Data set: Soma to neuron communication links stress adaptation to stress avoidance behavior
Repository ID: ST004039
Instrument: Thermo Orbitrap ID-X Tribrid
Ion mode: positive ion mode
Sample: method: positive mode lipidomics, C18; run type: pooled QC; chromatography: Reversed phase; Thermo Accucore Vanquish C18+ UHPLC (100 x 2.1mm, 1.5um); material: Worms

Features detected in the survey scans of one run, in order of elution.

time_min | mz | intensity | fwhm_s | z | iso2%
0.70 | 257.2222 | 5.0e5 | 11 | - | -
0.70 | 393.2093 | 5.0e5 | 8 | - | -
0.70 | 270.2175 | 4.8e5 | 5 | - | -
0.70 | 350.1807 | 4.8e5 | 11 | - | -
0.70 | 255.2066 | 4.5e5 | 9 | - | -
0.70 | 269.2221 | 4.0e5 | 14 | - | -
0.70 | 262.2375 | 3.8e5 | 6 | - | -
0.70 | 501.2957 | 3.7e5 | 6 | - | -
0.70 | 256.2018 | 3.5e5 | 6 | - | -
0.70 | 290.2323 | 3.3e5 | 15 | - | -
0.70 | 253.1910 | 3.1e5 | 9 | - | -
0.70 | 481.2618 | 2.8e5 | 6 | - | -
0.70 | 285.2172 | 2.0e5 | 6 | - | -
0.72 | 305.1568 | 1.5e6 | 8 | - | -
0.72 | 518.3110 | 1.2e6 | 8 | 1 | -
0.72 | 261.1306 | 1.0e6 | 6 | - | -
0.72 | 349.1831 | 9.1e5 | 8 | - | -
0.72 | 365.1569 | 5.8e5 | 6 | - | -
0.72 | 314.1961 | 5.6e5 | 9 | - | -
0.75 | 270.2037 | 1.5e6 | 8 | - | -
0.75 | 267.0601 | 1.4e6 | 6 | - | -
0.75 | 280.1629 | 1.4e6 | 6 | - | -
0.75 | 252.1317 | 1.3e6 | 6 | - | -
0.75 | 514.3159 | 9.6e5 | 9 | 1 | -
0.75 | 321.1309 | 7.6e5 | 6 | - | -
0.75 | 268.1054 | 5.0e5 | 6 | - | -
0.75 | 277.1048 | 4.7e5 | 11 | - | -
0.75 | 293.1725 | 2.0e5 | 21 | - | -
0.75 | 305.2012 | 1.9e5 | 6 | - | -
0.75 | 496.3491 | 1.9e5 | 6 | - | -
0.75 | 251.1264 | 1.8e5 | 15 | - | -
0.77 | 261.1096 | 1.5e6 | 5 | - | -
0.77 | 585.3745 | 1.5e6 | 8 | 1 | -
0.77 | 289.1618 | 1.3e6 | 8 | - | -
0.77 | 329.0632 | 8.5e5 | 6 | - | -
0.77 | 272.2582 | 8.0e5 | 8 | - | -
0.77 | 272.1961 | 7.6e5 | 8 | - | -
0.77 | 265.1958 | 7.3e5 | 6 | - | -
0.77 | 271.2379 | 6.2e5 | 11 | - | -
0.77 | 305.1359 | 6.0e5 | 9 | - | -
0.77 | 278.6871 | 4.9e5 | 8 | - | -
0.77 | 258.2425 | 4.8e5 | 9 | - | -
0.77 | 267.1802 | 4.4e5 | 5 | - | -
0.77 | 382.2200 | 3.9e5 | 6 | - | -
0.77 | 258.1698 | 3.7e5 | 14 | - | -
0.77 | 285.2535 | 3.1e5 | 9 | - | -
0.77 | 287.2328 | 2.0e5 | 11 | - | -
0.77 | 293.1907 | 1.9e5 | 8 | - | -
0.77 | 265.2273 | 1.8e5 | 11 | - | -
0.77 | 281.2585 | 1.8e5 | 9 | - | -
0.77 | 267.2064 | 1.6e5 | 9 | - | -
0.77 | 299.2692 | 1.4e5 | 12 | - | -
0.80 | 314.2325 | 1.3e6 | 8 | - | -
0.80 | 529.3845 | 1.2e6 | 8 | 1 | -
0.80 | 308.1338 | 9.7e5 | 6 | - | -
0.80 | 270.2426 | 9.2e5 | 6 | - | -
0.80 | 724.5102 | 9.0e5 | 8 | 1 | -
0.80 | 317.2096 | 8.3e5 | 6 | - | -
0.80 | 278.1854 | 7.6e5 | 9 | - | -
0.80 | 291.1071 | 7.6e5 | 6 | - | -
0.80 | 267.1564 | 7.0e5 | 6 | - | -
0.80 | 300.2167 | 6.5e5 | 8 | - | -
0.80 | 353.2182 | 6.4e5 | 5 | - | -
0.80 | 256.2269 | 6.4e5 | 15 | - | -
0.80 | 386.2900 | 4.1e5 | 11 | - | -
0.80 | 283.2378 | 3.5e5 | 12 | - | -
0.80 | 455.3476 | 3.1e5 | 6 | - | -
0.80 | 483.3427 | 2.6e5 | 12 | - | -
0.80 | 274.2375 | 2.4e5 | 15 | - | -
0.80 | 259.2015 | 2.1e5 | 14 | - | -
0.80 | 271.2015 | 2.0e5 | 9 | - | -
0.80 | 412.7670 | 2.0e5 | 8 | - | -
0.80 | 340.7457 | 1.9e5 | 8 | - | -
0.80 | 295.2126 | 1.8e5 | 12 | - | -
0.80 | 299.2327 | 1.8e5 | 12 | - | -
0.80 | 270.1698 | 1.5e5 | 12 | - | -
0.80 | 337.1993 | 1.5e5 | 14 | - | -
0.82 | 629.4007 | 1.6e6 | 8 | 1 | -
0.82 | 258.2062 | 1.4e6 | 9 | 1 | -
0.82 | 273.1670 | 1.2e6 | 8 | - | -
0.82 | 260.2219 | 1.2e6 | 8 | - | -
0.82 | 362.2536 | 8.9e5 | 9 | - | -
0.82 | 284.1855 | 6.6e5 | 6 | - | -
0.82 | 322.2117 | 6.2e5 | 5 | - | -
0.82 | 298.2011 | 5.3e5 | 11 | - | -
0.82 | 326.3053 | 5.1e5 | 8 | - | -
0.82 | 602.3687 | 4.4e5 | 9 | - | -
0.82 | 288.2167 | 3.9e5 | 9 | - | -
0.82 | 284.2583 | 3.4e5 | 11 | - | -
0.82 | 260.1854 | 3.2e5 | 12 | - | -
0.82 | 342.2273 | 2.8e5 | 15 | - | -
0.82 | 284.2219 | 2.6e5 | 17 | - | -
0.82 | 285.1695 | 2.6e5 | 20 | - | -
0.82 | 289.1409 | 2.5e5 | 9 | - | -
0.82 | 536.3805 | 2.5e5 | 9 | - | -
0.82 | 281.2223 | 2.1e5 | 15 | - | -
0.82 | 295.2377 | 2.0e5 | 12 | - | -
0.82 | 252.2320 | 2.0e5 | 20 | - | -
0.82 | 318.2637 | 1.9e5 | 20 | - | -
0.82 | 266.1749 | 1.6e5 | 11 | - | -
0.82 | 360.2741 | 1.5e5 | 27 | - | -
0.85 | 399.1549 | 1.6e6 | 8 | - | -
0.85 | 643.4161 | 1.3e6 | 11 | 1 | -
0.85 | 456.7927 | 5.7e5 | 18 | - | -
0.85 | 255.1590 | 5.6e5 | 14 | - | -
0.85 | 372.2743 | 5.4e5 | 15 | - | -
0.85 | 610.3803 | 4.4e5 | 11 | - | -
0.85 | 266.2324 | 4.3e5 | 6 | - | -
0.85 | 297.1418 | 3.8e5 | 11 | - | -
0.85 | 630.3748 | 3.5e5 | 8 | - | -
0.85 | 270.2063 | 3.3e5 | 9 | - | -
0.85 | 279.1953 | 2.7e5 | 44 | - | -
0.85 | 268.2633 | 2.6e5 | 6 | - | -
0.85 | 274.2012 | 2.6e5 | 20 | - | -
0.85 | 297.1693 | 2.5e5 | 21 | - | -
0.85 | 282.2789 | 2.1e5 | 6 | - | -
0.85 | 287.1851 | 1.7e5 | 14 | - | -
0.85 | 268.1904 | 1.5e5 | 20 | - | -
0.87 | 252.2168 | 9.9e5 | 6 | - | -
0.87 | 743.4322 | 9.5e5 | 9 | 1 | -
0.87 | 253.1797 | 8.0e5 | 17 | - | -
0.87 | 406.7851 | 5.6e5 | 9 | - | -
0.87 | 347.2481 | 5.5e5 | 6 | - | -
0.87 | 302.2323 | 5.0e5 | 8 | - | -
0.87 | 661.3483 | 4.9e5 | 6 | - | -
0.87 | 372.2195 | 4.9e5 | 8 | - | -
0.87 | 286.2375 | 4.8e5 | 12 | - | -
0.87 | 256.1906 | 3.9e5 | 11 | - | -
0.87 | 289.2485 | 3.8e5 | 9 | - | -
0.87 | 295.1901 | 3.4e5 | 17 | - | -
0.87 | 593.2680 | 3.4e5 | 6 | - | -
0.87 | 257.1746 | 3.3e5 | 17 | - | -
0.87 | 300.2531 | 3.1e5 | 17 | - | -
0.87 | 271.1902 | 3.1e5 | 15 | - | -
0.87 | 266.2113 | 3.0e5 | 11 | - | -
0.87 | 254.2113 | 2.5e5 | 38 | - | -
0.87 | 344.2794 | 2.4e5 | 38 | - | -
0.87 | 326.2688 | 1.9e5 | 15 | - | -
0.87 | 384.2743 | 1.9e5 | 23 | - | -
0.87 | 270.2790 | 1.9e5 | 6 | - | -
0.87 | 257.1856 | 1.8e5 | 18 | - | -
0.87 | 252.1957 | 1.6e5 | 11 | - | -
0.90 | 328.2480 | 6.1e5 | 11 | - | -
0.90 | 269.1746 | 5.3e5 | 20 | - | -
0.90 | 256.2087 | 5.0e5 | 8 | - | -
0.90 | 306.2062 | 4.4e5 | 12 | - | -
0.90 | 250.1184 | 3.5e5 | 6 | - | -
0.90 | 311.2215 | 3.5e5 | 17 | - | -
0.90 | 394.2439 | 2.5e5 | 15 | - | -
0.90 | 346.2587 | 2.5e5 | 12 | - | -
0.90 | 374.2899 | 1.9e5 | 12 | - | -
0.93 | 511.4103 | 1.5e6 | 9 | 1 | -
0.93 | 272.2218 | 7.7e5 | 14 | - | -
0.93 | 499.3736 | 4.8e5 | 12 | - | -
0.93 | 316.2480 | 4.0e5 | 17 | - | -
0.93 | 328.2117 | 4.0e5 | 9 | - | -
0.93 | 250.1800 | 3.5e5 | 9 | - | -
0.93 | 267.1590 | 3.4e5 | 24 | - | -
0.93 | 812.5625 | 2.4e5 | 12 | - | -
0.93 | 313.2007 | 1.8e5 | 11 | - | -
0.93 | 388.2332 | 1.8e5 | 11 | - | -
0.93 | 358.2950 | 1.8e5 | 12 | - | -
0.93 | 508.2665 | 1.8e5 | 8 | - | -
0.93 | 292.1753 | 1.7e5 | 8 | - | -
0.93 | 466.2644 | 1.7e5 | 11 | - | -
0.93 | 370.2585 | 1.7e5 | 15 | - | -
0.93 | 486.3168 | 1.5e5 | 6 | - | -
0.95 | 316.2383 | 6.7e5 | 8 | - | -
0.95 | 598.3736 | 6.0e5 | 6 | - | -
0.95 | 730.4422 | 4.4e5 | 6 | - | -
0.95 | 868.5519 | 3.5e5 | 9 | - | -
0.95 | 634.2940 | 3.2e5 | 6 | - | -
0.95 | 359.2062 | 2.7e5 | 15 | - | -
0.95 | 337.2371 | 2.4e5 | 40 | - | -
0.95 | 379.2700 | 2.3e5 | 12 | - | -
0.95 | 306.1908 | 2.0e5 | 17 | - | -
0.95 | 280.1905 | 2.0e5 | 8 | - | -
0.95 | 312.2168 | 1.7e5 | 17 | - | -
0.95 | 327.2164 | 1.6e5 | 11 | - | -
0.95 | 339.2162 | 1.6e5 | 20 | - | -
0.98 | 434.7797 | 1.0e6 | 8 | 2 | -
0.98 | 255.1953 | 1.0e6 | 15 | 1 | -
0.98 | 605.2855 | 7.3e5 | 6 | 1 | -
0.98 | 288.2532 | 7.2e5 | 8 | - | -
0.98 | 515.3951 | 6.5e5 | 6 | - | -
0.98 | 267.1952 | 4.5e5 | 32 | - | -
0.98 | 299.1852 | 3.8e5 | 15 | - | -
0.98 | 325.2372 | 3.6e5 | 50 | - | -
0.98 | 281.1747 | 3.3e5 | 20 | - | -
0.98 | 323.2214 | 2.8e5 | 18 | - | -
0.98 | 309.2059 | 2.7e5 | 44 | - | -
0.98 | 450.2696 | 2.7e5 | 9 | - | -
0.98 | 388.2693 | 2.4e5 | 17 | - | -
0.98 | 372.3103 | 2.0e5 | 15 | - | -
0.98 | 304.1752 | 2.0e5 | 17 | - | -
0.98 | 357.0489 | 1.9e5 | 11 | - | -
0.98 | 342.3000 | 1.8e5 | 21 | - | -
0.98 | 335.2211 | 1.7e5 | 12 | - | -
0.98 | 699.3918 | 1.6e5 | 8 | - | -
1.00 | 574.2854 | 1.1e6 | 8 | 1 | -
